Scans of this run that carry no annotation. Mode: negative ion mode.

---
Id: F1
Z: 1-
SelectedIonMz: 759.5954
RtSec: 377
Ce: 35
ions:
  96.8588: 75
  102.9140: 94
  112.9851: 155
  117.0246: 90
  120.0811: 105
  158.2023: 115
  167.8624: 111
  192.0921: 138
  218.9599: 131
  362.9593: 152
  364.3572: 153
  421.3014: 141
  500.1499: 148
  516.4498: 513
  534.4616: 413
  564.4719: 308
  647.2807: 161
  759.5970: 999

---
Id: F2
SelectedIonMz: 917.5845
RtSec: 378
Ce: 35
ions:
  93.0762: 171
  98.9385: 721
  113.9256: 394
  156.9799: 999
  158.0815: 212
  194.0801: 283
  222.1980: 237
  331.3410: 321
  362.1812: 294
  452.0146: 299
  515.5924: 330
  637.5919: 340
  863.1442: 326
  898.9499: 312

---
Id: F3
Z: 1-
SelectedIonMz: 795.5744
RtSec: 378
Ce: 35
ions:
  116.0707: 26
  130.0862: 42
  168.1128: 68
  186.1233: 58
  229.1540: 21
  298.2477: 45
  364.3558: 49
  411.2585: 79
  433.3770: 39
  516.4504: 402
  534.4609: 364
  564.4713: 109
  759.5964: 999
  795.5731: 776

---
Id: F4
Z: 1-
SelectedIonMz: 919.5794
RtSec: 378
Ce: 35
ions:
  99.9251: 49
  100.9329: 763
  115.9199: 504
  158.9745: 999

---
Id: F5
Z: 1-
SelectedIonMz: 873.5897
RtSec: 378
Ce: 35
ions:
  112.9848: 999
  139.0065: 30
  167.0949: 25
  298.3510: 24
  299.8280: 25
  359.3012: 30
  422.3663: 26
  433.9824: 29
  499.6712: 25
  513.7249: 25
  516.4508: 54
  534.4614: 51
  564.4703: 30
  759.5966: 264
  781.8459: 27
  873.5910: 43

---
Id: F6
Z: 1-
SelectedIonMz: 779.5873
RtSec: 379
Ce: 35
ions:
  116.0708: 39
  168.1129: 54
  186.1233: 45
  298.2480: 23
  338.3405: 30
  407.3619: 32
  411.2585: 53
  490.4352: 250
  508.4456: 273
  538.4561: 133
  733.5812: 999

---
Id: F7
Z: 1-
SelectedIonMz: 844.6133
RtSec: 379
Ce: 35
ions:
  110.9749: 55
  115.9201: 28
  116.0709: 25
  130.0865: 52
  168.1129: 67
  186.1232: 53
  287.8023: 35
  288.2242: 32
  384.6520: 35
  411.2604: 35
  461.8448: 32
  516.4500: 84
  517.4534: 222
  534.4606: 95
  535.4639: 261
  564.9440: 38
  565.4744: 134
  759.5961: 63
  760.5999: 999

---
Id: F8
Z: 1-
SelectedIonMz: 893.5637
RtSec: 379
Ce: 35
ions:
  99.0982: 27
  99.9250: 31
  100.9329: 750
  107.0680: 27
  109.1353: 26
  109.9059: 26
  114.1355: 34
  115.9199: 397
  158.9745: 999
  170.1464: 38
  192.2047: 55
  286.2504: 46
  301.2430: 50
  353.9348: 45
  395.9333: 52
  405.4314: 57
  538.9535: 48
  555.3337: 47
  664.3773: 53
  845.9108: 53
  868.6084: 58

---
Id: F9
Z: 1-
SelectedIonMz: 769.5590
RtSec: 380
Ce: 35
ions:
  116.0707: 47
  168.1129: 58
  185.1646: 20
  186.1233: 44
  298.2479: 41
  338.3410: 49
  367.2691: 25
  407.3620: 33
  411.2589: 86
  490.4352: 425
  508.4457: 382
  538.4566: 118
  733.5818: 999
  733.6577: 27
  769.5582: 649

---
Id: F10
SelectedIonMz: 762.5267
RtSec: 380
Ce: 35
ions:
  100.9328: 268
  102.8900: 217
  107.9122: 195
  158.9745: 388
  298.8582: 379
  554.5129: 838
  641.1517: 347
  716.5635: 849
  726.5497: 999
  762.5308: 761

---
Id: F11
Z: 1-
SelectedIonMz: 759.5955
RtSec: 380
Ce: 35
ions:
  91.1218: 142
  106.8973: 159
  107.9097: 149
  111.9602: 122
  112.9846: 228
  119.9200: 185
  124.9390: 197
  156.0776: 164
  167.7961: 168
  190.0590: 207
  194.0483: 188
  223.2009: 209
  348.0638: 219
  516.4516: 588
  534.4608: 440
  564.4683: 275
  759.5964: 999

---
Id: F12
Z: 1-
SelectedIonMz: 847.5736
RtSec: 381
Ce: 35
ions:
  95.0452: 51
  97.1271: 70
  112.9848: 999
  139.0063: 125
  161.0335: 94
  270.1875: 111
  294.3572: 105
  485.2510: 110
  586.8499: 105
  733.5792: 222

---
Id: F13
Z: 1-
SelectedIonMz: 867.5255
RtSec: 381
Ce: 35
ions:
  94.9146: 51
  98.1255: 58
  100.9328: 905
  107.0273: 74
  109.8785: 60
  115.9199: 429
  155.8276: 90
  158.9744: 999
  173.9184: 91
  180.8764: 102
  187.8865: 103
  265.2898: 117
  821.5891: 128

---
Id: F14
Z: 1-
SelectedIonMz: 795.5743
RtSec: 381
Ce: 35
ions:
  116.0707: 22
  130.0862: 49
  168.1128: 77
  185.1646: 25
  186.1233: 57
  229.1536: 22
  298.2477: 29
  364.3559: 45
  411.2588: 66
  433.3773: 44
  516.4506: 386
  534.4613: 366
  564.4719: 123
  759.5969: 999
  795.5739: 722

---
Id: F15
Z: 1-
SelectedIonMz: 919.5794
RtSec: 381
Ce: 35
ions:
  99.9250: 35
  100.9329: 695
  115.9200: 459
  158.9745: 999
  334.8130: 22
  386.7916: 23
  741.6056: 40
  755.6512: 23
  843.5319: 24

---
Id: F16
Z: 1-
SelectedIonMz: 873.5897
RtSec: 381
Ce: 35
ions:
  107.1096: 35
  112.9848: 999
  113.9570: 31
  114.9831: 38
  114.9884: 32
  124.9333: 37
  139.0059: 79
  180.0971: 47
  216.7898: 46
  229.0165: 43
  238.2859: 44
  245.2685: 43
  319.0201: 49
  516.4496: 82
  724.8842: 53
  759.5990: 212
  767.1156: 52
  873.5871: 61

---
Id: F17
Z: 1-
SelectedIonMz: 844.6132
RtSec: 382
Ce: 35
ions:
  91.0391: 39
  100.9329: 50
  107.0852: 38
  110.9752: 43
  116.1521: 41
  158.9745: 71
  212.9479: 52
  229.1543: 60
  257.2235: 66
  294.1195: 63
  412.2635: 73
  516.4510: 141
  517.4542: 236
  534.4626: 114
  535.4652: 220
  565.4763: 81
  603.0422: 74
  645.1590: 73
  684.5291: 67
  760.6000: 999
  839.6661: 85

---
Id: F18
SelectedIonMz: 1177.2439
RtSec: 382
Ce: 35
ions:
  108.0864: 413
  109.0833: 392
  125.9794: 481
  134.9848: 577
  136.1687: 579
  176.8852: 638
  229.9010: 600
  348.8155: 696
  524.5835: 707
  553.3343: 822
  576.0854: 728
  826.2548: 760
  1017.0488: 745
  1168.5571: 999

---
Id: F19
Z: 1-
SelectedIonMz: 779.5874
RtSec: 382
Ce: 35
ions:
  116.0707: 21
  130.0862: 36
  168.1128: 49
  186.1232: 46
  338.3403: 39
  407.3619: 26
  411.2584: 49
  490.4350: 322
  508.4455: 309
  538.4561: 150
  733.5812: 999

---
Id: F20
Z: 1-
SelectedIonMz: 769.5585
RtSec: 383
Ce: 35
ions:
  104.9583: 21
  130.0865: 38
  137.8242: 24
  142.0370: 25
  148.8065: 26
  168.1130: 74
  174.1858: 32
  185.1645: 33
  186.1238: 39
  301.6822: 34
  338.3405: 61
  411.2591: 115
  432.3475: 37
  490.4352: 439
  508.4460: 348
  538.4552: 94
  733.5814: 999
  769.5574: 652

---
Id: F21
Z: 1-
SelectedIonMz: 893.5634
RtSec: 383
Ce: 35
ions:
  99.0388: 74
  100.9329: 999
  115.9198: 534
  158.9745: 854
  223.8140: 144
  299.7252: 134
  313.3070: 146
  422.7242: 152
  558.4458: 165
  559.3284: 159
  568.7866: 161
  589.8103: 171
  858.1669: 143
  882.2816: 147

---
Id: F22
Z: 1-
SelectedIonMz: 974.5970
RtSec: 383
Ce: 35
ions:
  112.9846: 514
  124.9536: 682
  128.9589: 579
  170.2069: 815
  176.0078: 908
  294.9465: 799
  411.0847: 870
  488.1446: 912
  646.7441: 888
  860.6022: 999

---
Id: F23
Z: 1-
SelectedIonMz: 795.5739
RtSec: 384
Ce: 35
ions:
  116.0709: 26
  130.0864: 52
  168.1129: 70
  185.1648: 22
  186.1235: 41
  298.2481: 26
  364.3564: 36
  367.2687: 25
  411.2589: 74
  433.3773: 40
  516.4507: 417
  534.4614: 370
  546.4620: 20
  564.4723: 112
  759.5970: 999
  795.5740: 731

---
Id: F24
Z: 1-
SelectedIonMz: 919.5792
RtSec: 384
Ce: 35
ions:
  100.9329: 633
  110.0831: 48
  115.9200: 380
  124.9465: 46
  139.1357: 52
  141.0494: 62
  151.8180: 53
  158.9745: 999
  172.9799: 59
  217.7442: 65
  220.7518: 71
  255.9034: 64
  381.3027: 67
  483.1797: 67
  564.4042: 76
  610.0709: 66
  621.9725: 74
  642.6644: 67
  656.8116: 72
  680.4102: 77
  741.6027: 143
  758.9194: 69

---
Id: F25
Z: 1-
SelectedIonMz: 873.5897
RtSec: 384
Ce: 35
ions:
  102.9561: 197
  107.1139: 90
  112.9849: 999
  196.1746: 128
  209.8994: 109
  687.5452: 224
  745.6233: 128

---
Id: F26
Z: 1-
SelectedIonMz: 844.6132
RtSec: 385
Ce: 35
ions:
  91.9247: 100
  92.0529: 99
  107.1242: 130
  108.9440: 106
  111.8736: 111
  111.9125: 115
  113.9630: 121
  124.9498: 155
  127.0836: 132
  127.8485: 133
  143.9809: 137
  185.1278: 138
  215.1045: 158
  327.8883: 197
  434.0160: 211
  517.4581: 287
  535.4652: 363
  611.5386: 248
  760.6011: 999

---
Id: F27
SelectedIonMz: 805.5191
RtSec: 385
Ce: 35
ions:
  130.0864: 37
  168.1130: 56
  186.1234: 36
  298.2480: 29
  364.3561: 37
  411.2588: 44
  433.3775: 28
  516.4507: 300
  534.4612: 266
  564.4718: 137
  627.5178: 78
  759.5971: 999

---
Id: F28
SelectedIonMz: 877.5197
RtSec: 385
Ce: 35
ions:
  94.8835: 54
  111.9879: 67
  146.9603: 454
  158.9740: 106
  174.9550: 999
  232.1314: 101
  273.7122: 93
  283.2279: 93
  381.6654: 118
  391.3472: 88
  462.7436: 114
  691.6575: 99
  699.5591: 232
  741.6052: 231
  761.7908: 101
  831.6575: 215

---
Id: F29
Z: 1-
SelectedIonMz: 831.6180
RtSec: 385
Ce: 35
ions:
  147.1193: 20
  168.1127: 59
  186.1236: 45
  195.2114: 22
  195.2251: 25
  386.7363: 33
  390.3735: 32
  411.2574: 56
  459.3934: 35
  542.4658: 249
  546.4595: 42
  560.4761: 235
  590.4865: 116
  687.5383: 88
  785.6115: 999

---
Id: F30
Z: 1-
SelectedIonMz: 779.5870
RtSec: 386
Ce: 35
ions:
  130.0865: 35
  168.1132: 50
  174.9550: 21
  185.1644: 29
  198.1230: 26
  202.1239: 22
  290.7254: 24
  313.8217: 27
  411.2577: 45
  435.9678: 25
  460.8755: 25
  490.4352: 203
  508.4457: 299
  538.4564: 159
  548.0154: 25
  733.5812: 999

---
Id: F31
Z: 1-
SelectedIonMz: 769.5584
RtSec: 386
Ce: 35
ions:
  92.0154: 219
  105.0530: 218
  112.8848: 235
  122.0755: 220
  127.1320: 316
  129.0862: 267
  133.8709: 309
  228.9609: 431
  235.8081: 461
  325.7347: 418
  490.4352: 746
  508.4465: 669
  699.4499: 406
  705.4968: 831
  733.5836: 999
  769.5570: 989

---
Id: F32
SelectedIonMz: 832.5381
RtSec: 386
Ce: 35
ions:
  101.0465: 25
  106.8826: 37
  113.8382: 28
  122.0949: 34
  129.9749: 99
  130.0865: 38
  168.1129: 49
  314.9562: 45
  542.4702: 54
  543.4698: 182
  561.4803: 150
  590.4898: 74
  591.4897: 99
  654.3414: 77
  663.1205: 48
  688.5442: 62
  786.4443: 187
  786.6155: 999

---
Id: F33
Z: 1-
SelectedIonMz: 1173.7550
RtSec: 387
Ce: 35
ions:
  191.0957: 17
  193.9631: 16
  208.1723: 17
  213.2414: 16
  219.0461: 20
  221.1457: 14
  223.2191: 16
  257.1530: 194
  277.1785: 46
  296.2368: 18
  301.1774: 22
  385.9883: 19
  387.2151: 60
  459.2384: 33
  605.3815: 55
  661.5542: 19
  885.4683: 21
  895.5749: 29
  1117.6930: 34
  1173.7548: 999

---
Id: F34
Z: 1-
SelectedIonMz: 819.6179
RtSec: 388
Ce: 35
ions:
  130.0863: 62
  168.1129: 62
  186.1235: 26
  312.2635: 20
  365.3593: 28
  426.2778: 22
  434.3806: 26
  516.4510: 60
  517.4536: 136
  518.4573: 179
  534.4601: 47
  535.4646: 132
  536.4677: 161
  565.4749: 83
  566.4774: 103
  773.6104: 34
  774.6155: 52
  775.6185: 999
  785.6132: 28

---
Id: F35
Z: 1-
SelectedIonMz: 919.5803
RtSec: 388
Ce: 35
ions:
  98.9216: 171
  100.9329: 914
  107.1271: 215
  110.9468: 175
  115.9200: 487
  117.0234: 229
  124.1473: 235
  144.9224: 236
  158.9746: 999
  161.0653: 297
  175.9709: 228
  223.7471: 369
  260.1897: 278
  271.7372: 304
  283.2668: 372
  341.4117: 292
  491.9238: 310
  741.6038: 415
  775.9398: 337

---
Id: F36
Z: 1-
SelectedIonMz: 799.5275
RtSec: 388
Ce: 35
ions:
  96.9594: 999
  96.9688: 194
  100.1251: 79
  128.1012: 112
  219.9859: 154
  224.0252: 136
  257.0011: 143
  373.8079: 141
  373.9446: 151
  457.9236: 182
  548.7997: 180
  631.8631: 175
  799.5283: 585

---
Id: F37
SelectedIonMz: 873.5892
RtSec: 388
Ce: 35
ions:
  95.1140: 127
  102.9561: 859
  112.0908: 182
  112.9848: 954
  144.9472: 195
  148.0741: 175
  157.9318: 199
  170.9434: 354
  231.1888: 241
  267.7316: 275
  304.6994: 271
  502.2361: 254
  552.2543: 296
  687.5410: 999

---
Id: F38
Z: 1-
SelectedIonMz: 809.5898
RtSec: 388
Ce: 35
ions:
  130.0861: 79
  168.1128: 79
  186.1232: 69
  199.1799: 30
  243.1694: 25
  312.2633: 40
  364.3559: 47
  425.2742: 75
  433.3769: 57
  516.4509: 472
  534.4615: 426
  564.4720: 153
  773.6132: 999
  809.5898: 762

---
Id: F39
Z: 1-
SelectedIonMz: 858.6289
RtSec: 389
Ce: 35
ions:
  130.0864: 83
  168.1128: 67
  186.1236: 31
  198.1238: 22
  199.1802: 29
  232.1514: 22
  312.2642: 39
  364.3558: 63
  419.7036: 23
  425.2745: 55
  433.3767: 34
  484.3237: 21
  512.8120: 30
  516.4505: 425
  534.4611: 356
  564.4720: 175
  773.6121: 999
  778.3810: 22
  785.1635: 21
  794.5546: 32

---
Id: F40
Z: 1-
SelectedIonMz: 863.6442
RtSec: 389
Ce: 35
ions:
  112.9852: 21
  116.8818: 21
  130.0863: 34
  186.1232: 27
  208.2611: 28
  222.7945: 31
  364.8571: 29
  379.9561: 34
  425.2753: 39
  461.8500: 32
  516.4511: 250
  534.4617: 279
  545.9474: 30
  564.4731: 127
  669.6948: 31
  773.6130: 999

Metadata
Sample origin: Homo sapiens
Instrument: Obitrap ID-X Tribrid
Material: tibial bone
Method: HILIC, negative ESI, metabolomics
Decomposition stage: Skeletonised
Time: 834 days post-mortem
Clinical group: deceased body donor
Study: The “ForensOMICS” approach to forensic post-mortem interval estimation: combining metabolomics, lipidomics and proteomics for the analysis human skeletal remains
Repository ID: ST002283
